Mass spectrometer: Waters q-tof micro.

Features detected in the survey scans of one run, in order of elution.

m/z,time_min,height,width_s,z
577.422,7.21,1.5e3,1,-
549.486,7.21,1.5e3,3,-
918.755,7.21,2.7e3,4,-
263.127,7.21,2.4e3,2,-
713.549,7.21,2.1e3,2,1
399.252,7.21,2.1e3,2,1
163.149,7.21,2.0e3,4,-
645.487,7.21,2.0e3,2,1
783.637,7.21,1.7e3,3,1
259.243,7.21,1.7e3,3,-
739.557,7.21,1.6e3,2,-
373.237,7.21,1.4e3,2,-
237.112,7.22,3.6e3,2,1
203.180,7.22,2.6e3,4,-
135.117,7.22,2.5e3,3,-
177.164,7.22,2.3e3,3,-
217.195,7.22,2.3e3,4,1
667.618,7.22,1.6e3,3,-
231.210,7.22,1.4e3,4,-
790.561,7.22,3.3e3,8,-
601.520,7.22,2.7e3,7,1
757.633,7.22,2.2e3,3,1
781.613,7.22,2.2e3,2,1
331.189,7.22,1.7e3,2,-
535.375,7.22,1.6e3,3,1
509.359,7.22,1.5e3,3,-
271.242,7.22,1.4e3,3,-
523.374,7.22,1.4e3,3,-
816.707,7.23,5.7e3,4,1
149.133,7.23,2.9e3,4,-
731.615,7.23,2.6e3,2,1
821.665,7.23,2.2e3,4,-
109.102,7.23,1.8e3,3,-
726.660,7.23,5.4e3,3,1
752.677,7.23,5.1e3,4,1
945.777,7.23,1.7e3,6,-
860.747,7.23,1.9e3,3,1
1030.821,7.24,3.8e3,5,1
573.488,7.24,3.2e3,5,-
175.148,7.24,1.9e3,2,-
757.649,7.24,1.6e3,3,-
918.743,7.24,1.6e3,2,-
664.458,7.24,3.5e3,6,1
285.258,7.24,2.3e3,4,-
189.164,7.24,1.5e3,4,-
994.790,7.24,1.4e3,3,-
1157.007,7.24,4.8e3,3,1
584.543,7.24,2.5e3,2,1
161.133,7.24,2.3e3,3,-
243.211,7.24,1.5e3,3,-
589.493,7.25,2.5e3,3,1
257.226,7.25,2.1e3,3,-
159.118,7.25,1.7e3,2,-
147.117,7.25,1.4e3,3,-
680.692,7.26,1.1e4,3,1
1004.803,7.26,9.0e3,3,1
1156.001,7.26,6.0e3,3,-
702.674,7.26,5.0e3,2,1
338.342,7.26,3.6e3,43,-
738.745,7.26,1.5e3,2,-
599.508,7.27,1.8e3,2,-
1031.824,7.27,1.4e3,2,-
944.774,7.28,2.2e3,6,-
898.631,7.28,1.6e3,3,-
778.688,7.28,1.5e3,2,-
898.621,7.28,1.4e3,1,-
842.723,7.29,6.3e3,3,1
950.753,7.29,4.5e3,4,1
976.767,7.29,4.0e3,3,-
890.759,7.29,3.4e3,1,-
891.751,7.29,2.6e3,2,-
1002.783,7.29,1.6e3,2,1
847.679,7.29,3.4e3,4,-
957.797,7.29,3.0e3,3,-
864.656,7.29,1.9e3,4,-
868.739,7.29,5.5e3,10,1
577.513,7.29,1.8e3,3,-
871.755,7.29,1.7e3,4,1
970.782,7.29,1.6e3,4,1
599.499,7.29,1.6e3,9,-
874.714,7.29,1.6e3,4,-
722.512,7.29,1.6e3,6,-
910.769,7.29,1.4e3,4,-
873.686,7.30,4.2e3,4,-
976.788,7.30,1.9e3,2,-
1028.810,7.30,1.7e3,4,-
884.754,7.30,1.4e3,5,-
864.664,7.30,2.6e3,2,-
891.736,7.30,1.8e3,2,-
857.712,7.30,2.0e3,1,1
724.690,7.30,2.0e3,2,1
848.681,7.30,1.8e3,4,-
186.223,7.30,1.4e3,5,-
724.681,7.31,1.8e3,2,-
890.758,7.31,1.7e3,1,-
945.771,7.31,1.4e3,4,-
821.663,7.31,2.8e3,2,1
978.792,7.31,2.5e3,3,1
921.755,7.31,2.3e3,3,-
883.765,7.31,1.4e3,2,-
837.638,7.32,2.6e3,3,1
729.645,7.32,1.6e3,3,1
977.797,7.32,1.4e3,2,-
816.707,7.32,4.9e3,3,-
889.673,7.32,2.4e3,3,1
858.740,7.32,1.4e3,3,-
933.904,7.33,2.2e3,2,1
817.727,7.33,2.1e3,2,-
1054.828,7.33,1.5e3,3,-
936.783,7.33,1.5e3,1,-
950.762,7.33,3.1e3,3,-
837.531,7.33,1.8e3,2,1
1058.854,7.33,9.2e3,3,1
924.743,7.33,3.7e3,3,-
935.791,7.33,1.5e3,3,-
925.733,7.34,3.0e3,5,-
976.769,7.34,1.4e3,2,-
899.711,7.35,3.0e3,4,-
859.746,7.36,1.8e3,1,-
941.704,7.36,1.7e3,4,-
934.883,7.36,3.3e3,3,1
821.746,7.37,2.3e3,1,-
896.783,7.37,1.8e3,2,-
874.696,7.37,1.6e3,5,-
996.805,7.37,2.4e3,3,1
708.508,7.37,1.9e3,10,1
862.718,7.37,1.5e3,2,-
834.733,7.38,4.3e3,5,-
862.705,7.38,2.1e3,2,1
790.628,7.38,1.4e3,4,-
1084.861,7.38,3.4e3,4,1
869.746,7.38,2.7e3,3,-
820.733,7.38,6.7e3,8,1
970.787,7.38,6.2e3,3,-
975.740,7.38,3.1e3,2,1
158.964,7.38,1.4e3,23,-
807.718,7.39,1.1e4,3,1
991.714,7.39,3.0e3,3,1
941.697,7.39,1.8e3,3,-
835.732,7.39,1.5e3,3,-
1084.870,7.39,4.4e3,4,1
796.744,7.39,2.2e3,1,-
949.723,7.39,2.1e3,2,-
971.789,7.40,4.2e3,3,-
721.506,7.40,3.1e3,18,-
226.951,7.40,2.2e3,13,-
1011.810,7.40,1.4e3,3,-
965.699,7.40,2.6e3,3,1
1068.347,7.40,2.0e3,3,-
973.792,7.40,1.5e3,2,-
791.574,7.40,1.4e3,3,-
761.605,7.41,9.1e3,3,1
944.772,7.41,5.6e3,2,1
781.704,7.41,3.8e3,2,1
1069.354,7.41,2.2e3,2,1
950.735,7.41,1.8e3,3,1
722.509,7.41,1.4e3,8,-
745.630,7.41,8.5e3,3,1
823.679,7.41,6.4e3,8,1
795.716,7.41,2.7e3,2,-
971.774,7.41,1.9e3,2,-
985.795,7.41,1.5e3,2,1
1020.835,7.41,1.5e3,1,-
839.652,7.42,5.3e3,7,1
859.748,7.42,4.1e3,7,-
961.814,7.42,2.0e3,3,-
577.515,7.43,2.9e3,4,-
995.830,7.43,2.4e3,3,-
760.583,7.43,1.6e3,4,-
615.497,7.43,1.4e3,9,-
632.473,7.43,1.4e3,6,-
1021.827,7.43,1.4e3,3,1
968.803,7.44,1.0e4,3,-
994.817,7.44,2.3e3,3,-
860.750,7.44,2.2e3,6,-
964.774,7.44,2.0e3,2,1
996.815,7.44,1.4e3,3,-
887.747,7.44,1.4e3,2,-
991.799,7.44,1.4e3,3,-
892.680,7.44,1.5e3,3,-
1056.834,7.45,4.2e3,3,1
790.557,7.45,2.7e3,9,-
882.758,7.45,1.9e3,2,1
990.783,7.45,1.6e3,1,-
576.507,7.45,8.9e3,6,-
603.532,7.45,3.4e3,8,-
547.470,7.45,2.3e3,6,1
549.485,7.45,2.2e3,7,-
631.468,7.46,2.4e3,7,-
601.518,7.46,6.4e3,7,1
941.698,7.46,6.6e3,6,1
961.797,7.46,5.0e3,6,1
872.761,7.46,4.7e3,9,1
949.797,7.46,2.8e3,8,-
925.725,7.47,6.2e3,7,1
577.508,7.47,2.6e3,4,-
833.740,7.47,2.1e3,1,-
1033.840,7.47,1.9e3,2,-
938.799,7.47,1.6e3,2,1
845.741,7.47,8.4e3,11,1
